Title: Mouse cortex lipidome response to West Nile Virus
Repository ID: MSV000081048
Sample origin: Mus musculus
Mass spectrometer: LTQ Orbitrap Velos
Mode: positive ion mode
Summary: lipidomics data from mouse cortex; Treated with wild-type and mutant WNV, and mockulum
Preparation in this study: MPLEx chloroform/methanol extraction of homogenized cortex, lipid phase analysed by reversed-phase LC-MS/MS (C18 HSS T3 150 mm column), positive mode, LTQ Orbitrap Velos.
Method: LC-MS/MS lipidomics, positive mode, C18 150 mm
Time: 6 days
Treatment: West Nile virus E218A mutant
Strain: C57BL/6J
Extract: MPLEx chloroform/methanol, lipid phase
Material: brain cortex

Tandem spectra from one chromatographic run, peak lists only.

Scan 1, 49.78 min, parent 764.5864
mz	Height
184.073	999
266.284	248
370.273	150
579.525	130
623.498	122
401.268	96
420.287	77
666.459	75
95.085	54
364.260	41
131.085	30
91.054	30
121.101	28
105.070	24
129.054	24
119.086	24
135.116	24
104.107	21

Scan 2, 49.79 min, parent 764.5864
mz	Height
746.497	999
623.626	531
184.048	398
370.339	282
666.443	259
498.398	212
420.313	192
266.302	175
364.394	175
526.888	140
508.931	139
690.651	122
579.657	101
306.283	91
640.847	88
393.319	87
380.132	85
732.675	82

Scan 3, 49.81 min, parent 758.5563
mz	Height
183.973	999
740.558	353
715.490	215
698.074	140
489.120	137
728.956	112
340.931	75
336.295	52
557.274	44
224.921	43
492.166	41
624.094	37
722.458	36
505.751	35
372.113	31
294.867	26
243.881	15

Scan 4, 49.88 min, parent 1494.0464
mz	Height
1475.907	999
706.637	693
971.718	395
1437.911	276
604.547	276
787.467	227
1395.907	205
1386.264	202
786.694	180
1462.254	174
871.952	172
802.576	165
839.481	164
1430.734	164
647.273	163
1435.950	142
703.521	141
1113.507	128

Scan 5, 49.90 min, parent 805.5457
mz	Height
184.073	999
651.533	161
185.077	141
109.101	43
341.302	32
225.222	30
758.049	30
95.085	27
684.093	27
171.004	26
228.838	26
109.070	26
211.969	22
97.067	22

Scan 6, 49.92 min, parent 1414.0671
mz	Height
707.544	999
706.603	856
708.511	288
721.546	150
720.504	114
890.637	69
889.593	48
722.564	43
1355.036	30
1354.064	26
891.611	26
792.725	17
791.716	13
709.328	11

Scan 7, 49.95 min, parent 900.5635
mz	Height
715.453	999
802.519	394
616.166	189
716.316	108
516.461	94
444.246	80
882.622	72
599.347	65
881.896	61
572.357	56
714.510	54
857.030	51
615.495	40
652.660	38
443.401	36
341.179	34
519.661	34
460.780	27

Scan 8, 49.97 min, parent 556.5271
mz	Height
500.493	999
539.358	163
499.417	116
283.180	104
501.432	100
312.944	48
508.902	39
538.399	28
382.371	28

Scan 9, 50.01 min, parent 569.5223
mz	Height
551.642	999
267.258	114
513.190	76
471.193	72
477.445	50
117.910	47
459.461	24
282.868	22

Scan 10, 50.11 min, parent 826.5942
mz	Height
808.711	999
184.054	904
524.452	767
799.131	402
564.159	230
809.550	141
560.323	134
587.903	130
739.810	122
571.691	122
664.704	98
413.370	94
425.019	94
474.466	88
646.622	83
658.538	70
770.639	70
486.813	63

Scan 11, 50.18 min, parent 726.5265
mz	Height
545.541	999
666.635	872
660.234	849
537.499	759
670.562	755
698.424	735
684.552	659
289.101	645
663.670	540
567.765	529
691.503	503
569.618	461
381.161	450
432.320	394
629.783	384
199.184	381
288.159	379
255.108	367

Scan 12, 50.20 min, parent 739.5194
mz	Height
598.495	999
597.569	84
722.366	78
641.489	75
721.477	64
720.559	49
683.453	17
640.476	16
680.670	16
599.500	15
695.444	13
679.901	13
475.306	12
576.684	11
